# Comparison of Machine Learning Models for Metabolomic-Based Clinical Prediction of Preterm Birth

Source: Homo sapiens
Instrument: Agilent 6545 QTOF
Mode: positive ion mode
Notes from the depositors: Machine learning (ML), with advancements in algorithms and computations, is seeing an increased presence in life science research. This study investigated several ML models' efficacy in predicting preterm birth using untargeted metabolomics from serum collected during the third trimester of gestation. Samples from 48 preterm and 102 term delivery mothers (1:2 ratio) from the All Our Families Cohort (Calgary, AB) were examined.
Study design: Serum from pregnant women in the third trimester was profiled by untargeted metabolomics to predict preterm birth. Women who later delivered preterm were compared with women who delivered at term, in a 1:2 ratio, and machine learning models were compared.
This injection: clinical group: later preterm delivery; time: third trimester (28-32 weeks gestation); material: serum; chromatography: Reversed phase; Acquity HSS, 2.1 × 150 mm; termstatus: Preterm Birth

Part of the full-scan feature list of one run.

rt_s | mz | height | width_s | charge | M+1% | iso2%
397 | 305.134 | 5.8e2 | 7 | - | - | -
397 | 243.158 | 9.2e2 | 3 | - | - | -
397 | 261.169 | 7.9e2 | 3 | - | - | -
397 | 331.208 | 7.5e2 | 7 | - | - | -
397 | 285.165 | 4.9e2 | 12 | - | - | -
397 | 565.354 | 1.7e3 | 9 | 1 | 28 | -
397 | 387.234 | 7.8e2 | 7 | - | - | -
397 | 225.131 | 4.3e2 | 3 | - | - | -
398 | 610.383 | 4.9e2 | 8 | - | - | -
398 | 328.180 | 3.8e2 | 3 | - | - | -
398 | 323.144 | 3.1e2 | 4 | - | - | -
398 | 263.161 | 1.4e3 | 4 | - | - | -
398 | 293.172 | 3.9e2 | 6 | - | - | -
398 | 214.143 | 4.6e2 | 3 | - | - | -
399 | 285.130 | 4.8e2 | 3 | - | - | -
399 | 278.172 | 3.9e2 | 3 | - | - | -
399 | 256.190 | 3.2e2 | 2 | - | - | -
399 | 609.380 | 1.6e3 | 9 | - | - | -
400 | 109.101 | 8.2e2 | 3 | - | - | -
400 | 401.167 | 1.2e3 | 3 | - | - | -
400 | 142.562 | 7.9e2 | 3 | - | - | -
400 | 131.001 | 3.5e2 | 4 | - | - | -
400 | 68.495 | 3.1e2 | 5 | - | - | -
401 | 227.125 | 9.0e2 | 4 | - | - | -
401 | 311.145 | 7.7e2 | 11 | - | - | -
401 | 289.095 | 5.0e2 | 4 | - | - | -
402 | 170.154 | 4.2e2 | 2 | - | - | -
402 | 653.407 | 1.4e3 | 9 | 1 | 29 | -
402 | 183.101 | 5.0e2 | 12 | - | - | -
402 | 313.161 | 1.5e3 | 5 | - | - | -
402 | 309.166 | 3.9e2 | 20 | - | - | -
403 | 697.432 | 7.9e2 | 10 | 1 | 38 | -
403 | 104.008 | 3.3e2 | 5 | - | - | -
403 | 271.115 | 5.9e2 | 5 | - | - | -
404 | 360.211 | 8.4e2 | 9 | 2 | 43 | -
404 | 375.234 | 8.2e2 | 5 | - | - | -
404 | 265.176 | 4.2e2 | 7 | - | - | -
404 | 253.177 | 3.6e2 | 2 | - | - | -
404 | 88.509 | 5.2e2 | 93 | - | - | -
404 | 382.726 | 4.4e2 | 10 | - | - | -
405 | 269.172 | 7.4e2 | 5 | - | - | -
405 | 301.161 | 3.8e2 | 4 | - | - | -
405 | 89.008 | 3.3e2 | 7 | - | - | -
406 | 741.459 | 4.5e2 | 9 | - | - | -
406 | 100.112 | 3.2e2 | 4 | - | - | -
406 | 177.089 | 4.3e2 | 3 | - | - | -
407 | 261.110 | 5.1e2 | 4 | - | - | -
407 | 70.991 | 3.8e2 | 8 | - | - | -
407 | 123.080 | 3.3e2 | 2 | - | - | -
407 | 237.109 | 8.8e2 | 6 | - | - | -
407 | 219.174 | 8.1e2 | 3 | - | - | -
407 | 297.130 | 4.3e2 | 4 | - | - | -
407 | 382.224 | 1.1e3 | 9 | - | - | -
407 | 251.125 | 5.1e2 | 11 | - | - | -
408 | 419.260 | 4.8e2 | 9 | - | - | -
408 | 356.218 | 4.1e2 | 3 | - | - | -
408 | 404.237 | 1.1e3 | 9 | 2 | 44 | -
408 | 193.120 | 7.5e2 | 4 | - | - | -
408 | 226.974 | 7.4e2 | 4 | - | - | -
408 | 426.752 | 4.0e2 | 8 | - | - | -
408 | 369.187 | 3.7e2 | 5 | - | - | -
409 | 291.156 | 4.2e2 | 13 | - | - | -
409 | 267.120 | 3.1e2 | 2 | - | - | -
409 | 423.774 | 3.2e2 | 4 | - | - | -
410 | 210.146 | 1.2e3 | 3 | - | - | -
410 | 426.250 | 9.7e2 | 8 | - | - | -
410 | 293.172 | 3.6e2 | 12 | - | - | -
410 | 345.188 | 3.4e2 | 2 | - | - | -
410 | 188.164 | 5.9e2 | 3 | - | - | -
411 | 463.286 | 3.7e2 | 7 | - | - | -
411 | 448.263 | 8.0e2 | 8 | - | - | -
411 | 325.161 | 3.8e2 | 6 | - | - | -
412 | 470.276 | 6.5e2 | 9 | - | - | -
412 | 277.140 | 3.9e2 | 8 | - | - | -
412 | 91.007 | 4.7e2 | 41 | - | - | -
412 | 130.966 | 3.7e2 | 26 | - | - | -
413 | 69.495 | 3.6e2 | 2 | - | - | -
413 | 205.119 | 1.8e3 | 4 | - | - | -
413 | 315.177 | 1.1e3 | 3 | - | - | -
413 | 492.290 | 4.6e2 | 9 | 2 | 54 | -
414 | 389.213 | 4.4e2 | 6 | - | - | -
414 | 470.779 | 3.4e2 | 6 | - | - | -
414 | 259.054 | 6.2e2 | 3 | - | - | -
414 | 264.158 | 4.8e2 | 3 | - | - | -
414 | 323.145 | 5.6e2 | 11 | - | - | -
414 | 267.156 | 4.6e2 | 1 | - | - | -
415 | 230.175 | 9.3e2 | 6 | - | - | -
415 | 142.056 | 8.7e2 | 4 | - | - | -
415 | 301.198 | 7.3e2 | 6 | - | - | -
415 | 153.091 | 6.2e2 | 4 | - | - | -
415 | 279.156 | 3.4e2 | 7 | - | - | -
415 | 411.228 | 3.1e2 | 6 | - | - | -
415 | 125.096 | 1.3e3 | 4 | - | - | -
415 | 298.073 | 7.8e2 | 4 | - | - | -
415 | 271.151 | 6.4e2 | 5 | - | - | -
415 | 443.194 | 6.0e2 | 2 | - | - | -
415 | 107.085 | 4.1e2 | 4 | - | - | -
415 | 257.047 | 3.9e2 | 2 | - | - | -
415 | 167.065 | 3.5e2 | 3 | - | - | -
415 | 195.138 | 1.9e3 | 6 | 1 | 12 | -
415 | 449.211 | 1.4e3 | 3 | 1 | 18 | -
415 | 222.102 | 1.2e3 | 2 | - | - | -
415 | 132.549 | 1.1e3 | 4 | - | - | -
415 | 157.122 | 9.8e2 | 3 | - | - | -
415 | 282.101 | 7.6e2 | 4 | - | - | -
415 | 149.540 | 5.8e2 | 3 | - | - | -
415 | 140.068 | 4.0e2 | 11 | - | - | -
415 | 137.096 | 3.9e2 | 3 | - | - | -
416 | 203.128 | 9.5e2 | 3 | - | - | -
416 | 302.044 | 6.7e2 | 3 | - | - | -
416 | 112.036 | 5.3e2 | 5 | - | - | -
416 | 433.239 | 4.3e2 | 6 | - | - | -
416 | 287.079 | 6.4e2 | 4 | - | - | -
416 | 223.094 | 5.8e2 | 4 | - | - | -
416 | 186.121 | 4.3e2 | 3 | - | - | -
416 | 307.150 | 3.7e2 | 2 | - | - | -
416 | 281.135 | 3.4e2 | 2 | - | - | -
417 | 241.119 | 8.2e2 | 4 | - | - | -
417 | 249.146 | 6.4e2 | 6 | - | - | -
417 | 339.140 | 4.4e2 | 7 | - | - | -
417 | 514.303 | 3.1e2 | 6 | - | - | -
418 | 279.039 | 9.4e2 | 3 | - | - | -
418 | 251.162 | 4.9e2 | 16 | - | - | -
418 | 355.208 | 5.5e2 | 4 | - | - | -
418 | 158.154 | 4.0e2 | 4 | - | - | -
419 | 313.161 | 1.0e3 | 3 | - | - | -
419 | 193.120 | 4.3e2 | 6 | - | - | -
419 | 88.932 | 5.3e2 | 125 | - | - | -
419 | 256.130 | 4.0e2 | 3 | - | - | -
420 | 265.104 | 5.2e2 | 5 | - | - | -
421 | 195.099 | 4.4e2 | 5 | - | - | -
421 | 237.109 | 8.0e2 | 4 | - | - | -
421 | 209.151 | 5.3e2 | 5 | - | - | -
421 | 69.495 | 3.6e2 | 7 | - | - | -
422 | 253.140 | 6.8e2 | 5 | - | - | -
422 | 321.166 | 3.6e2 | 5 | - | - | -
422 | 265.141 | 6.0e2 | 16 | - | - | -
422 | 309.166 | 3.4e2 | 8 | - | - | -
423 | 233.114 | 8.5e2 | 4 | - | - | -
423 | 186.149 | 4.4e2 | 3 | - | - | -
423 | 267.156 | 3.5e2 | 10 | - | - | -
423 | 283.151 | 5.4e2 | 11 | - | - | -
423 | 163.075 | 4.0e2 | 3 | - | - | -
423 | 381.187 | 3.6e2 | 5 | - | - | -
424 | 491.316 | 5.2e2 | 10 | - | - | -
424 | 313.197 | 3.8e2 | 8 | - | - | -
424 | 68.495 | 3.3e2 | 6 | - | - | -
424 | 624.399 | 3.2e2 | 7 | - | - | -
424 | 292.151 | 4.4e2 | 2 | - | - | -
424 | 236.162 | 8.6e2 | 9 | - | - | -
425 | 339.140 | 3.6e2 | 5 | - | - | -
425 | 89.008 | 3.2e2 | 4 | - | - | -
425 | 579.370 | 1.0e3 | 9 | 1 | 28 | -
425 | 535.344 | 6.5e2 | 11 | - | - | -
425 | 668.425 | 3.2e2 | 4 | - | - | -
425 | 100.111 | 3.2e2 | 5 | - | - | -
426 | 253.104 | 9.9e2 | 5 | - | - | -
426 | 279.156 | 1.8e3 | 4 | 1 | 20 | -
426 | 251.125 | 8.2e2 | 4 | - | - | -
426 | 285.203 | 5.3e2 | 3 | - | - | -
426 | 219.099 | 3.5e2 | 3 | - | - | -
426 | 124.087 | 3.2e2 | 3 | - | - | -
426 | 623.396 | 1.1e3 | 9 | - | - | -
426 | 943.989 | 3.4e2 | 8 | - | - | -
427 | 293.171 | 4.2e2 | 18 | - | - | -
427 | 70.991 | 4.2e2 | 18 | - | - | -
427 | 311.181 | 4.5e2 | 6 | - | - | -
427 | 279.120 | 3.2e2 | 3 | - | - | -
428 | 755.474 | 4.3e2 | 10 | - | - | -
428 | 411.245 | 1.2e3 | 11 | - | - | -
428 | 490.297 | 9.0e2 | 6 | - | - | -
428 | 253.177 | 8.4e2 | 4 | - | - | -
428 | 263.125 | 8.0e2 | 4 | - | - | -
428 | 711.448 | 7.8e2 | 9 | - | - | -
428 | 367.721 | 3.5e2 | 5 | - | - | -
428 | 423.199 | 3.4e2 | 4 | - | - | -
428 | 667.422 | 9.7e2 | 10 | - | - | -
429 | 389.232 | 1.1e3 | 8 | - | - | -
429 | 367.218 | 9.0e2 | 8 | - | - | -
429 | 270.206 | 4.5e2 | 3 | - | - | -
429 | 281.135 | 3.2e2 | 4 | - | - | -
429 | 145.064 | 5.4e2 | 3 | - | - | -
430 | 292.188 | 4.2e2 | 2 | - | - | -
430 | 142.042 | 4.6e2 | 3 | - | - | -
430 | 117.069 | 4.5e2 | 3 | - | - | -
430 | 411.747 | 5.4e2 | 8 | - | - | -
430 | 209.115 | 3.1e2 | 3 | - | - | -
431 | 328.096 | 9.7e2 | 4 | - | - | -
431 | 169.594 | 3.8e2 | 3 | - | - | -
431 | 294.158 | 1.8e3 | 3 | 2 | 43 | -
431 | 185.570 | 1.5e3 | 4 | 2 | 27 | -
431 | 329.103 | 1.4e3 | 3 | - | - | -
431 | 239.163 | 1.1e3 | 4 | - | - | -
431 | 125.096 | 1.0e3 | 3 | - | - | -
431 | 382.144 | 7.8e2 | 4 | - | - | -
431 | 301.198 | 5.8e2 | 11 | - | - | -
431 | 292.211 | 5.3e2 | 3 | - | - | -
431 | 376.126 | 5.1e2 | 4 | - | - | -
431 | 369.122 | 5.0e2 | 3 | - | - | -
431 | 209.048 | 4.6e2 | 2 | - | - | -
431 | 433.760 | 4.2e2 | 9 | - | - | -
431 | 320.182 | 4.1e2 | 3 | - | - | -
431 | 404.126 | 3.8e2 | 1 | - | - | -
431 | 165.056 | 3.7e2 | 4 | - | - | -
431 | 355.125 | 3.5e2 | 1 | - | - | -
431 | 227.059 | 1.7e3 | 4 | - | - | -
431 | 359.137 | 1.6e3 | 3 | - | - | -
431 | 263.161 | 1.1e3 | 4 | - | - | -
431 | 587.309 | 1.1e3 | 3 | - | - | -
431 | 171.101 | 7.8e2 | 4 | - | - | -
431 | 158.154 | 7.1e2 | 4 | - | - | -
431 | 455.773 | 4.8e2 | 12 | - | - | -
431 | 221.154 | 3.8e2 | 3 | - | - | -
431 | 398.108 | 3.5e2 | 4 | - | - | -
431 | 381.119 | 3.4e2 | 2 | - | - | -
432 | 254.247 | 3.9e2 | 3 | - | - | -
432 | 370.129 | 3.8e2 | 3 | - | - | -
432 | 203.094 | 3.7e2 | 3 | - | - | -
432 | 433.259 | 1.2e3 | 10 | - | - | -
432 | 373.218 | 6.7e2 | 7 | - | - | -
432 | 535.287 | 5.3e2 | 4 | - | - | -
432 | 389.733 | 5.1e2 | 9 | - | - | -
432 | 353.193 | 4.0e2 | 4 | - | - | -
432 | 321.165 | 3.4e2 | 4 | - | - | -
432 | 648.333 | 3.1e2 | 2 | - | - | -
433 | 455.271 | 1.1e3 | 9 | - | - | -
433 | 477.285 | 8.7e2 | 9 | 2 | 50 | -
433 | 389.240 | 7.9e2 | 2 | - | - | -
433 | 626.352 | 4.8e2 | 4 | - | - | -
433 | 311.145 | 4.3e2 | 12 | - | - | -
433 | 252.635 | 8.7e2 | 3 | 2 | 50 | -
433 | 412.283 | 4.8e2 | 4 | - | - | -
433 | 430.294 | 4.2e2 | 3 | - | - | -
434 | 466.315 | 1.8e3 | 3 | 1 | 32 | -
434 | 488.297 | 1.6e3 | 3 | 1 | 32 | -
434 | 181.086 | 6.0e2 | 3 | - | - | -
434 | 521.312 | 5.5e2 | 9 | 2 | 73 | -
434 | 223.096 | 5.5e2 | 5 | - | - | -
435 | 543.323 | 4.7e2 | 8 | - | - | -
435 | 285.166 | 4.0e2 | 4 | - | - | -
435 | 478.351 | 3.1e2 | 2 | - | - | -
435 | 499.297 | 7.4e2 | 9 | 2 | 48 | -
435 | 164.078 | 4.1e2 | 4 | - | - | -
435 | 131.002 | 1.6e3 | 4 | - | - | -
435 | 127.112 | 1.4e3 | 4 | - | - | -
435 | 266.145 | 9.5e2 | 3 | - | - | -
435 | 57.069 | 6.5e2 | 4 | - | - | -
435 | 159.554 | 4.7e2 | 5 | - | - | -
435 | 175.081 | 3.7e2 | 2 | - | - | -
436 | 219.159 | 1.0e3 | 4 | - | - | -
436 | 327.140 | 8.9e2 | 6 | - | - | -
436 | 313.096 | 6.1e2 | 3 | - | - | -
436 | 109.101 | 4.9e2 | 3 | - | - | -
436 | 265.141 | 3.8e2 | 3 | - | - | -
436 | 158.002 | 3.3e2 | 13 | - | - | -
436 | 188.000 | 1.3e3 | 4 | - | - | -
436 | 172.028 | 7.6e2 | 4 | - | - | -
436 | 320.100 | 7.4e2 | 3 | - | - | -
436 | 150.072 | 6.5e2 | 4 | - | - | -
436 | 170.083 | 6.4e2 | 4 | - | - | -
436 | 291.156 | 6.1e2 | 8 | - | - | -
436 | 277.141 | 3.1e2 | 5 | - | - | -
436 | 241.141 | 1.7e3 | 5 | - | - | -
436 | 293.135 | 4.2e2 | 14 | - | - | -
437 | 67.996 | 3.9e2 | 3 | - | - | -
437 | 445.276 | 8.3e2 | 6 | - | - | -
438 | 345.224 | 8.5e2 | 12 | - | - | -
438 | 209.114 | 7.3e2 | 5 | - | - | -
438 | 70.991 | 4.7e2 | 4 | - | - | -
438 | 565.337 | 3.7e2 | 6 | - | - | -
438 | 389.249 | 1.5e3 | 11 | - | - | -
438 | 251.162 | 4.4e2 | 7 | - | - | -
438 | 267.156 | 3.9e2 | 6 | - | - | -
438 | 440.247 | 3.7e2 | 4 | - | - | -
438 | 325.161 | 3.5e2 | 5 | - | - | -
439 | 433.275 | 1.1e3 | 10 | - | - | -
439 | 462.261 | 3.5e2 | 4 | - | - | -
439 | 321.167 | 3.2e2 | 4 | - | - | -
439 | 265.177 | 1.0e3 | 9 | - | - | -
440 | 418.235 | 3.1e2 | 6 | - | - | -
440 | 142.976 | 6.7e2 | 14 | - | - | -
440 | 69.495 | 3.2e2 | 5 | - | - | -
440 | 213.146 | 1.6e3 | 4 | - | - | -
440 | 185.154 | 5.2e2 | 7 | - | - | -
441 | 167.143 | 6.2e2 | 4 | - | - | -
441 | 378.151 | 3.9e2 | 2 | - | - | -
441 | 317.279 | 4.2e2 | 3 | - | - | -
441 | 159.554 | 1.3e3 | 4 | - | - | -
441 | 323.080 | 8.9e2 | 3 | - | - | -
441 | 477.300 | 7.2e2 | 11 | - | - | -
441 | 521.327 | 5.2e2 | 10 | - | - | -
441 | 139.041 | 4.3e2 | 4 | - | - | -
441 | 277.083 | 4.3e2 | 5 | - | - | -
442 | 499.229 | 1.6e3 | 3 | 1 | 25 | -
442 | 105.033 | 1.1e3 | 5 | - | - | -
442 | 351.176 | 5.3e2 | 12 | - | - | -
442 | 177.007 | 4.0e2 | 10 | - | - | -
442 | 243.055 | 5.1e2 | 3 | - | - | -
442 | 216.098 | 4.3e2 | 2 | - | - | -
442 | 70.991 | 3.9e2 | 3 | - | - | -
442 | 249.109 | 3.6e2 | 5 | - | - | -
442 | 226.052 | 6.0e2 | 3 | - | - | -
442 | 117.091 | 4.5e2 | 2 | - | - | -
442 | 169.053 | 4.4e2 | 3 | - | - | -
442 | 311.181 | 3.7e2 | 10 | - | - | -
443 | 271.050 | 7.4e2 | 3 | - | - | -
443 | 210.080 | 4.5e2 | 3 | - | - | -
443 | 134.118 | 4.0e2 | 50 | - | - | -
443 | 390.252 | 3.9e2 | 8 | - | - | -
443 | 91.007 | 4.5e2 | 13 | - | - | -
443 | 296.255 | 9.9e2 | 3 | - | - | -
444 | 205.143 | 5.4e2 | 3 | - | - | -
445 | 265.141 | 4.2e2 | 8 | - | - | -
445 | 367.172 | 3.7e2 | 7 | - | - | -
445 | 249.146 | 7.7e2 | 10 | - | - | -
445 | 369.188 | 6.4e2 | 8 | - | - | -
445 | 299.146 | 4.2e2 | 4 | - | - | -
445 | 266.174 | 3.4e2 | 5 | - | - | -
446 | 365.124 | 9.3e2 | 3 | - | - | -
446 | 301.284 | 9.1e2 | 4 | - | - | -
446 | 364.117 | 6.1e2 | 4 | - | - | -
446 | 257.106 | 5.8e2 | 6 | - | - | -
446 | 307.099 | 4.2e2 | 3 | - | - | -
446 | 513.230 | 3.9e2 | 3 | - | - | -
446 | 265.093 | 3.7e2 | 3 | - | - | -
446 | 309.128 | 1.6e3 | 4 | - | - | -
446 | 230.248 | 1.6e3 | 5 | - | - | -
446 | 511.233 | 1.4e3 | 3 | - | - | -
446 | 247.122 | 1.1e3 | 2 | - | - | -
446 | 275.116 | 1.1e3 | 3 | - | - | -
446 | 355.194 | 1.1e3 | 3 | 2 | 49 | -
446 | 190.001 | 7.6e2 | 4 | - | - | -
446 | 313.097 | 7.5e2 | 5 | - | - | -
446 | 183.069 | 5.8e2 | 5 | - | - | -
446 | 366.182 | 5.3e2 | 3 | - | - | -
446 | 325.093 | 5.2e2 | 4 | - | - | -
446 | 512.203 | 5.1e2 | 3 | - | - | -
446 | 388.088 | 4.7e2 | 5 | - | - | -
446 | 475.256 | 4.3e2 | 3 | - | - | -
446 | 321.084 | 4.0e2 | 2 | - | - | -
446 | 293.082 | 3.7e2 | 5 | - | - | -
446 | 357.192 | 3.7e2 | 2 | - | - | -
446 | 247.620 | 3.5e2 | 2 | - | - | -
446 | 325.162 | 3.2e2 | 2 | - | - | -
446 | 57.069 | 1.7e3 | 6 | - | - | -
446 | 319.082 | 1.6e3 | 4 | - | - | -
446 | 459.292 | 1.4e3 | 4 | 1 | 26 | -
446 | 109.101 | 1.1e3 | 5 | - | - | -
446 | 371.098 | 1.1e3 | 4 | - | - | -
446 | 230.144 | 9.4e2 | 4 | 2 | 36 | -
446 | 240.129 | 8.8e2 | 4 | - | - | -
446 | 461.268 | 8.1e2 | 3 | - | - | -
446 | 309.166 | 8.1e2 | 7 | - | - | -
446 | 248.117 | 7.8e2 | 4 | - | - | -
446 | 339.219 | 7.6e2 | 3 | 2 | 50 | -
446 | 349.203 | 7.5e2 | 3 | - | - | -
446 | 129.057 | 6.9e2 | 5 | - | - | -
446 | 481.274 | 6.1e2 | 4 | - | - | -
446 | 374.167 | 5.6e2 | 3 | - | - | -
446 | 178.070 | 5.5e2 | 5 | - | - | -
446 | 237.109 | 5.4e2 | 5 | - | - | -
446 | 245.620 | 5.1e2 | 3 | - | - | -
446 | 373.664 | 4.9e2 | 3 | - | - | -
446 | 349.157 | 4.0e2 | 4 | - | - | -
446 | 365.192 | 3.3e2 | 7 | - | - | -
447 | 295.187 | 4.4e2 | 9 | - | - | -
447 | 90.976 | 3.7e2 | 19 | - | - | -
447 | 267.156 | 3.6e2 | 4 | - | - | -
447 | 191.996 | 3.5e2 | 2 | - | - | -
447 | 186.005 | 3.2e2 | 2 | - | - | -
447 | 378.059 | 3.1e2 | 5 | - | - | -
447 | 187.003 | 3.1e2 | 4 | - | - | -
447 | 276.157 | 3.8e2 | 2 | - | - | -
447 | 288.289 | 3.4e2 | 3 | - | - | -
447 | 318.075 | 1.6e3 | 6 | - | - | -
447 | 251.125 | 1.5e3 | 5 | - | - | -
447 | 307.151 | 6.0e2 | 10 | - | - | -
447 | 295.151 | 3.9e2 | 21 | - | - | -
447 | 321.103 | 3.9e2 | 3 | - | - | -
447 | 128.115 | 3.5e2 | 3 | - | - | -
448 | 293.172 | 1.2e3 | 8 | - | - | -
448 | 245.115 | 1.1e3 | 3 | - | - | -
448 | 112.991 | 6.4e2 | 5 | - | - | -
448 | 281.135 | 5.6e2 | 6 | - | - | -
448 | 175.080 | 8.1e2 | 7 | - | - | -
448 | 313.197 | 6.7e2 | 6 | - | - | -
448 | 369.224 | 4.3e2 | 3 | - | - | -
448 | 251.162 | 3.5e2 | 4 | - | - | -
448 | 279.156 | 8.3e2 | 6 | - | - | -
448 | 353.192 | 3.4e2 | 4 | - | - | -
449 | 385.182 | 6.7e2 | 7 | - | - | -
449 | 359.203 | 3.5e2 | 5 | - | - | -
449 | 289.140 | 5.9e2 | 3 | - | - | -
449 | 315.177 | 4.6e2 | 4 | - | - | -
450 | 290.268 | 1.2e3 | 4 | - | - | -
450 | 293.135 | 8.3e2 | 6 | - | - | -
450 | 237.146 | 1.4e3 | 5 | - | - | -
450 | 205.119 | 3.5e2 | 4 | - | - | -
451 | 277.141 | 5.6e2 | 11 | - | - | -
451 | 211.130 | 8.0e2 | 4 | - | - | -
